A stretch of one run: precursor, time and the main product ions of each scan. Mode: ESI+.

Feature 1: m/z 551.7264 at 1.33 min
221.2575: 18; 239.1753: 34; 255.2836: 13; 278.3003: 7; 283.0658: 11; 295.3073: 14; 312.1033: 7; 313.2269: 8; 317.9674: 7; 321.2827: 9; 323.1107: 9; 327.2032: 20; 329.2359: 7; 344.4254: 7; 345.0446: 10; 370.2973: 8; 391.7348: 8; 414.7849: 7; 431.1760: 12; 452.8705: 10; 453.7130: 100; 454.7830: 10; 466.9936: 11; 471.7158: 7; 489.4163: 11; 491.3644: 19; 492.0328: 9; 493.3334: 10; 495.2889: 16; 505.3488: 9; 515.2118: 11; 517.3118: 15; 532.7486: 10; 534.0553: 53; 534.6779: 23; 541.0578: 11

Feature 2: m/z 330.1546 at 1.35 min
72.0640: 3; 73.0911: 2; 115.0738: 2; 115.9106: 5; 124.9762: 2; 145.1586: 8; 185.9911: 17; 187.0741: 6; 206.0703: 2; 207.0240: 100; 207.8358: 3; 244.8918: 3; 252.1314: 5; 253.0794: 4; 254.1362: 4; 256.2957: 2; 266.8903: 4; 272.2592: 10; 278.2505: 3; 286.1531: 6; 288.1494: 4; 295.1523: 4; 302.2051: 6; 310.2495: 3; 311.2901: 3; 312.1984: 18; 313.1823: 32; 314.2701: 4

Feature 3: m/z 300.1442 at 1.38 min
99.9796: 1; 105.9953: 3; 138.0601: 1; 140.1208: 3; 150.9061: 1; 167.1603: 1; 168.0870: 1; 178.1068: 1; 195.0927: 1; 208.0302: 2; 212.2485: 1; 225.0729: 1; 240.0464: 1; 240.9591: 1; 242.2885: 3; 253.9966: 3; 258.0888: 2; 259.1383: 1; 264.2584: 1; 273.1422: 2; 282.2900: 16; 283.2047: 14; 283.9917: 1; 300.1428: 100

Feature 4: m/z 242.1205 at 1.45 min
86.0863: 18; 87.9755: 5; 98.0019: 16; 106.0243: 2; 111.0719: 3; 116.1285: 2; 123.9893: 15; 129.0516: 4; 151.0840: 3; 154.0314: 13; 163.0923: 14; 170.0395: 3; 171.0074: 4; 179.1725: 11; 180.1222: 7; 181.0848: 25; 182.0908: 64; 183.0862: 15; 184.1754: 5; 185.9877: 12; 196.1866: 58; 196.8585: 9; 199.9162: 17; 201.0038: 17; 201.9476: 18; 206.1054: 23; 206.9807: 21; 208.1551: 8; 223.2509: 44; 224.1549: 100; 225.0883: 55

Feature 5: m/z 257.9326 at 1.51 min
82.0724: 5; 86.0677: 6; 99.0482: 26; 106.1046: 8; 109.1391: 6; 124.1403: 6; 146.9962: 6; 168.1890: 4; 180.0023: 7; 194.1491: 5; 198.0010: 15; 211.0237: 20; 213.1839: 17; 214.1611: 3; 216.0297: 9; 216.9009: 60; 223.1505: 11; 226.0654: 4; 229.9439: 17; 238.1702: 5; 239.1312: 3; 240.0930: 98; 241.0222: 100; 255.7943: 4

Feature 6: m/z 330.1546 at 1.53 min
141.9185: 2; 145.1888: 12; 165.0078: 2; 169.1696: 2; 185.9997: 18; 187.1743: 3; 207.0506: 100; 209.1343: 2; 225.1232: 2; 242.0952: 2; 248.1236: 2; 253.1662: 3; 255.0540: 6; 256.2322: 2; 258.2255: 4; 259.1718: 2; 268.2895: 6; 269.2334: 7; 270.1781: 3; 271.2520: 2; 272.3321: 7; 284.1915: 3; 285.3155: 3; 296.1686: 2; 311.2894: 3; 313.2419: 30; 330.1554: 82

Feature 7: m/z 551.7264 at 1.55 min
150.8765: 9; 195.0862: 10; 207.1944: 8; 239.1843: 15; 252.8876: 10; 285.3108: 17; 319.0994: 12; 325.1229: 12; 327.1609: 16; 329.0848: 7; 333.2065: 7; 391.7567: 16; 431.2213: 14; 433.3864: 11; 437.6523: 15; 448.4577: 9; 453.7177: 100; 460.9669: 25; 463.2271: 14; 466.3534: 11; 471.8542: 29; 477.1796: 14; 477.7895: 8; 489.1078: 16; 491.2072: 18; 492.9250: 9; 494.3402: 9; 495.2707: 18; 496.3245: 13; 501.2357: 7; 516.2592: 8; 517.2735: 19; 533.3586: 28; 534.2006: 26; 535.3372: 9; 543.7952: 20

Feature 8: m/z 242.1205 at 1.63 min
88.0751: 4; 98.1103: 13; 108.1072: 8; 111.0229: 14; 112.0157: 3; 123.0991: 7; 125.0877: 7; 128.1395: 3; 136.9922: 4; 140.0739: 10; 142.0178: 9; 149.0244: 23; 168.1557: 20; 169.0265: 13; 180.8866: 7; 181.9636: 94; 183.0258: 10; 196.2158: 17; 200.0843: 21; 201.1289: 50; 214.1722: 19; 224.1682: 100; 225.0803: 41

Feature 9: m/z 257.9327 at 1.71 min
98.1060: 2; 98.9424: 34; 135.0412: 5; 142.0024: 3; 153.0700: 6; 154.9553: 2; 156.1617: 15; 161.0520: 2; 170.0976: 10; 173.1501: 4; 174.1188: 5; 179.0491: 3; 183.0794: 9; 186.0905: 33; 196.1080: 4; 196.7917: 9; 198.9911: 7; 201.2105: 8; 212.7734: 4; 216.8163: 62; 223.1901: 7; 229.0716: 10; 230.1343: 6; 234.9502: 15; 239.1326: 25; 240.1205: 44; 241.1724: 100

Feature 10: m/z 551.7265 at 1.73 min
223.1664: 11; 239.1594: 31; 271.0439: 12; 283.2927: 10; 313.2165: 11; 327.2224: 25; 335.2237: 21; 372.2082: 14; 380.9626: 10; 403.2538: 12; 406.3195: 11; 421.2490: 17; 431.2260: 14; 433.3466: 13; 447.3719: 10; 453.8027: 100; 465.1632: 10; 467.1074: 22; 476.3508: 12; 479.1498: 20; 487.8045: 11; 488.9351: 15; 489.9571: 12; 491.8080: 29; 495.3734: 29; 501.2778: 12; 509.0195: 12; 515.2635: 21; 516.0930: 14; 519.5435: 13; 525.5803: 20; 527.9558: 12; 533.0938: 54; 533.7073: 15; 534.3442: 74; 535.3624: 15

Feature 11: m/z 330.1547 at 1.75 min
97.1353: 2; 123.0951: 6; 124.0736: 8; 125.0701: 4; 137.1234: 3; 165.0490: 2; 166.0878: 6; 186.0310: 36; 187.1297: 6; 188.9626: 4; 196.2301: 3; 197.1512: 2; 198.0409: 4; 207.0495: 100; 226.2476: 3; 232.2548: 4; 244.9386: 9; 253.0882: 4; 254.0798: 4; 258.1908: 3; 267.0357: 10; 268.1119: 10; 271.2146: 8; 272.3303: 9; 282.2421: 2; 285.1168: 4; 289.1811: 4; 293.2715: 3; 301.2197: 4; 308.0805: 3; 312.1217: 14; 313.2054: 33

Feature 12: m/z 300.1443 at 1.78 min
112.0203: 5; 123.1632: 6; 165.1679: 10; 168.0299: 17; 182.1277: 11; 182.9676: 9; 184.0095: 5; 187.1183: 7; 199.0873: 10; 200.1960: 19; 225.0846: 11; 240.1441: 11; 242.2742: 4; 244.1077: 10; 254.1696: 21; 254.8618: 4; 258.1855: 8; 258.9370: 6; 264.1858: 15; 265.1266: 29; 282.1333: 100; 283.0077: 86

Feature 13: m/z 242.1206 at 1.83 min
106.1040: 2; 109.0761: 9; 110.9806: 7; 123.1281: 4; 128.1259: 3; 140.0020: 8; 165.1398: 3; 169.9910: 4; 171.1074: 5; 178.0379: 11; 180.1055: 4; 181.9900: 71; 185.0560: 9; 196.1139: 7; 197.7852: 4; 199.0397: 11; 200.1415: 6; 200.9639: 24; 205.8164: 7; 210.1629: 3; 224.1819: 100; 225.1079: 29; 225.7918: 5

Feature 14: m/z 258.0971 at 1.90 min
99.0134: 57; 115.1280: 6; 124.0821: 7; 137.0930: 10; 156.9961: 6; 157.8998: 5; 169.9189: 3; 180.1898: 4; 183.9325: 2; 194.0828: 3; 199.0145: 11; 201.0931: 4; 212.8846: 14; 216.2345: 18; 217.0234: 34; 226.1799: 6; 235.0129: 4; 240.1577: 76; 241.1299: 100

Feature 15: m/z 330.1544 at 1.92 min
73.0933: 2; 95.1177: 3; 145.1147: 3; 152.1783: 2; 165.0211: 3; 169.0127: 5; 186.0732: 28; 186.9213: 2; 187.9107: 5; 194.0580: 4; 207.1480: 100; 213.0844: 3; 242.2382: 3; 253.1292: 3; 258.1526: 8; 259.8240: 2; 266.9247: 3; 268.2891: 9; 271.2351: 3; 273.2153: 6; 281.1651: 2; 286.9330: 6; 312.2527: 20; 313.1752: 40; 330.1555: 93

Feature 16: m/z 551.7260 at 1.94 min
151.1521: 27; 207.0329: 16; 249.2844: 15; 265.2558: 28; 278.2482: 20; 291.1726: 16; 305.3201: 13; 305.9602: 19; 318.0125: 19; 322.2503: 15; 327.1815: 100; 329.2250: 27; 345.1851: 26; 351.9236: 14; 369.0109: 16; 371.0539: 24; 431.1058: 15; 432.1551: 16; 449.2934: 22; 464.1501: 22; 466.8206: 17; 471.6957: 45; 477.1391: 33; 488.8255: 16; 491.2866: 52; 493.9790: 31; 495.1984: 44; 509.8260: 18; 515.1951: 21; 516.6507: 42; 517.4376: 35; 524.5851: 47; 533.6188: 66; 534.4657: 60; 535.2715: 42; 540.8926: 15

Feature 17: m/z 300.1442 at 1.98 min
114.0591: 2; 129.0732: 1; 136.9206: 3; 144.1765: 2; 147.1146: 1; 151.1446: 1; 164.9734: 1; 168.0960: 1; 170.0691: 1; 197.1880: 1; 199.2093: 1; 210.0460: 2; 213.1595: 1; 224.2369: 1; 240.1310: 1; 241.1727: 2; 244.2298: 3; 244.8329: 1; 247.0782: 1; 253.1243: 1; 254.2548: 2; 256.1538: 2; 257.1231: 1; 264.1794: 1; 268.2176: 2; 271.2536: 3; 282.1668: 24; 283.0784: 25; 300.1407: 100

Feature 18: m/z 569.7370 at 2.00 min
243.3084: 3; 272.3013: 8; 380.9461: 2; 422.3493: 2; 450.2950: 6; 453.9226: 3; 471.0600: 14; 471.7054: 100; 472.7811: 3; 492.5556: 3; 506.9799: 8; 510.4362: 3; 524.6875: 2; 534.1404: 3; 538.2349: 2; 551.2263: 7; 552.5032: 20; 553.3805: 6; 561.8047: 2

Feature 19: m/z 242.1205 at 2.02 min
109.0301: 6; 113.0722: 3; 120.0847: 7; 121.0961: 6; 122.1172: 3; 126.0832: 9; 131.9487: 5; 154.0050: 2; 157.9141: 4; 167.9188: 6; 169.9820: 3; 181.0892: 4; 183.2015: 4; 185.0676: 3; 195.8609: 8; 200.0752: 21; 214.1699: 6; 221.1113: 4; 222.1821: 8; 224.0909: 100; 225.1927: 43

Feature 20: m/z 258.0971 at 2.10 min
93.1053: 9; 98.0721: 4; 99.0056: 34; 112.0285: 3; 162.0821: 6; 169.0321: 6; 177.9523: 2; 186.9445: 3; 197.0147: 3; 198.2296: 4; 201.1468: 7; 211.1351: 8; 216.8784: 12; 222.0945: 3; 223.2637: 11; 238.2053: 5; 240.1602: 63; 241.1260: 100; 242.2180: 6; 244.0296: 4

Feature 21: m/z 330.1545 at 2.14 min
123.0333: 3; 125.1355: 3; 136.8688: 2; 139.0382: 2; 145.0325: 3; 147.0834: 3; 151.0219: 3; 158.1109: 3; 167.8719: 3; 169.0797: 5; 175.0579: 3; 177.0018: 2; 186.1264: 11; 202.8654: 2; 207.0740: 100; 219.2429: 2; 233.1578: 6; 242.2718: 3; 251.0120: 3; 253.0918: 9; 255.9645: 7; 267.2985: 5; 269.3074: 5; 272.1089: 11; 283.2072: 2; 284.2322: 10; 285.0462: 6; 285.9758: 7; 287.0408: 6; 288.1132: 8; 294.2289: 7; 295.1176: 4; 298.1019: 8; 311.1640: 6; 312.1418: 44; 313.1423: 38

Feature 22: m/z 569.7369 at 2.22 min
309.2270: 5; 326.2778: 7; 356.9594: 5; 383.1394: 6; 386.8401: 7; 393.2405: 6; 394.0215: 8; 395.1805: 6; 403.1980: 8; 405.8813: 8; 409.2577: 8; 423.4868: 18; 430.5021: 8; 434.3818: 11; 449.1656: 8; 470.4659: 8; 471.1816: 25; 471.8628: 100; 472.7343: 6; 482.4968: 5; 490.0150: 8; 509.4180: 10; 511.1778: 5; 517.2217: 4; 525.2535: 7; 526.1375: 11; 527.1993: 6; 533.3917: 14; 537.0306: 38; 538.1534: 19; 548.4749: 7; 551.1295: 34; 552.2742: 62; 553.3260: 21; 559.8832: 5; 560.9387: 87

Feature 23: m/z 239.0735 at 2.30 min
126.9732: 100; 133.0993: 4; 140.9686: 5; 142.0394: 3; 143.9816: 39; 148.0785: 3; 166.0250: 25; 167.0244: 15; 168.0327: 56; 168.9845: 2; 183.1381: 5; 191.0345: 6; 193.9578: 3; 211.0327: 75; 212.0166: 10; 221.9523: 10

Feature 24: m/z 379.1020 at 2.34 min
157.0038: 2; 225.1374: 2; 257.0500: 3; 261.1345: 2; 269.2077: 5; 280.0106: 8; 281.0093: 14; 289.1053: 3; 297.6746: 3; 305.2596: 3; 315.0443: 2; 321.0989: 100; 335.1382: 5; 337.1913: 4; 346.1551: 2; 347.1889: 5; 360.1146: 6; 361.1064: 33; 362.0910: 3; 370.6634: 24

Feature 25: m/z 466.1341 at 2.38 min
114.0660: 100; 127.0154: 18; 179.0465: 3; 197.0572: 9; 227.0678: 55; 353.0757: 7; 393.0858: 3

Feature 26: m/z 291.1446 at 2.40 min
123.0253: 18; 124.8877: 5; 129.0347: 5; 146.8621: 8; 154.1009: 15; 156.9810: 8; 158.9568: 62; 159.9521: 55; 165.0042: 19; 171.0448: 44; 178.9590: 13; 190.9345: 5; 193.2483: 5; 200.9599: 17; 203.0925: 5; 213.0123: 19; 215.0291: 5; 217.0578: 7; 220.1778: 33; 221.0956: 100; 222.0034: 49; 227.0275: 9; 228.1639: 8; 231.0977: 7; 245.1764: 8; 247.1982: 9; 248.0237: 54; 249.1193: 16; 255.1152: 11; 258.1135: 12; 259.0328: 40; 268.9649: 10; 272.1711: 17; 273.1598: 86; 274.2352: 19; 277.0385: 5

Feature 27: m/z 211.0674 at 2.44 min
126.9152: 18; 147.9373: 6; 165.9478: 65; 166.9867: 5; 167.9955: 100; 183.1125: 3; 190.9622: 17; 192.0537: 51; 193.0597: 67; 194.0424: 27

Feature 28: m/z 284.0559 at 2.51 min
89.1156: 7; 114.1049: 7; 122.9479: 5; 133.0329: 29; 133.9896: 5; 137.0985: 7; 150.0518: 3; 151.0939: 4; 170.1531: 5; 176.1345: 2; 177.1071: 24; 178.0784: 14; 179.1229: 2; 184.8578: 3; 190.0922: 9; 199.1048: 5; 200.0397: 3; 203.0642: 5; 204.9339: 100; 206.0990: 9; 208.0329: 10; 209.0595: 2; 219.9966: 62; 221.1202: 35; 222.2130: 3; 224.1703: 10; 239.2480: 5; 240.1851: 2; 242.1116: 8; 251.0778: 7; 251.9880: 24; 265.1314: 8; 266.0754: 65; 267.1913: 11

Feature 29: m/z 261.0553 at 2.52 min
106.0135: 1; 205.0555: 1; 261.0558: 100

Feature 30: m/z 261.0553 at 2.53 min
106.1431: 12; 114.1063: 9; 174.8336: 5; 198.1541: 26; 201.0139: 17; 204.9667: 100; 205.8991: 43; 216.0004: 38; 242.9346: 47

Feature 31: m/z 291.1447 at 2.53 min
85.0842: 6; 123.0943: 6; 154.1848: 19; 159.0057: 73; 171.1195: 10; 200.8492: 4; 203.1071: 12; 222.0464: 15; 224.1855: 43; 226.9726: 16; 231.1617: 11; 245.2336: 7; 247.1753: 18; 248.2085: 28; 255.1787: 10; 259.1009: 100; 273.1065: 15; 274.3042: 11; 275.2407: 22

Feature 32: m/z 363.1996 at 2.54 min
123.1033: 5; 149.0484: 3; 154.1678: 4; 177.2068: 4; 191.2035: 13; 193.1556: 100; 201.0047: 6; 244.2061: 18; 250.1746: 14; 266.1190: 9; 275.2027: 11; 291.2941: 2; 306.2452: 3; 319.1815: 19; 322.1984: 8; 345.2087: 26; 347.1968: 15

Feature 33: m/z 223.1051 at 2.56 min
127.0002: 80; 128.0410: 36; 131.0888: 2; 141.1206: 12; 146.0115: 4; 154.0037: 7; 155.0030: 4; 166.1297: 9; 166.9887: 7; 191.0223: 100; 193.2178: 4; 205.1536: 5; 206.1671: 2

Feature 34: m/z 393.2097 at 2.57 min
135.9919: 6; 193.1208: 9; 223.0900: 100; 238.1222: 2; 247.1058: 4; 263.3179: 3; 280.1919: 10; 287.9612: 3; 295.0353: 3; 303.2298: 3; 305.1741: 3; 309.2188: 5; 310.0734: 2; 311.1459: 5; 317.1252: 3; 333.2143: 3; 335.3429: 8; 336.9801: 28; 349.2602: 2; 361.0382: 9; 375.2458: 16; 376.3346: 4

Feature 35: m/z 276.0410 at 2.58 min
111.0631: 8; 119.9848: 2; 143.9780: 10; 160.9881: 6; 183.0878: 10; 190.0621: 93; 191.0933: 14; 192.9469: 10; 193.9651: 29; 214.9566: 2; 215.8446: 5; 218.2097: 12; 230.0740: 43; 232.1656: 3; 233.1833: 4; 240.9757: 4; 244.0251: 5; 247.0443: 7; 257.2932: 13; 258.0891: 100; 259.1241: 3; 261.0714: 8

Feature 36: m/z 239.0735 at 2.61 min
126.9623: 100; 140.9936: 6; 142.0284: 3; 143.9823: 36; 148.0247: 3; 166.0008: 23; 167.0370: 10; 168.0328: 57; 169.0225: 2; 183.1135: 4; 191.0427: 7; 193.9642: 3; 211.0175: 57; 212.0787: 9; 222.0321: 7

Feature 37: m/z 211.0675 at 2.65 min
127.0033: 20; 144.0656: 2; 148.0594: 3; 165.9905: 66; 167.0744: 5; 168.0320: 100; 191.0293: 14; 192.1216: 14; 193.1779: 19; 194.0901: 15

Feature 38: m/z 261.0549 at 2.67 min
91.0990: 26; 106.0312: 62; 205.0574: 100; 232.9659: 20

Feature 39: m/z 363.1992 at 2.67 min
111.8732: 6; 193.1791: 100; 200.1112: 11; 201.0091: 2; 214.7759: 23; 281.2150: 3; 288.2245: 3; 289.2082: 3; 303.1765: 4; 319.1204: 6; 320.1422: 7; 350.1355: 4

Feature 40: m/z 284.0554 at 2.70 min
161.8553: 3; 177.0767: 2; 195.0939: 4; 200.9935: 5; 205.0807: 100; 206.1972: 4; 208.1018: 33; 216.2284: 2; 220.0952: 53; 221.0957: 16; 222.0131: 4; 224.0609: 3; 225.1165: 2; 240.0301: 6; 241.0386: 3; 241.8204: 5; 252.1786: 4; 266.0682: 25; 267.2159: 3; 284.0582: 64

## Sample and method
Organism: Homo sapiens
Mass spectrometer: LTQ Velos ETD
Preparation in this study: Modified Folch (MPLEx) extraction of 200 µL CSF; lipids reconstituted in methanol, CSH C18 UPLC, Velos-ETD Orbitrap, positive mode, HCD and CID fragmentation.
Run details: method: lipidomics LC-MS/MS positive mode; material: cerebrospinal fluid; clinical group: undiagnosed disease patient or family member
Data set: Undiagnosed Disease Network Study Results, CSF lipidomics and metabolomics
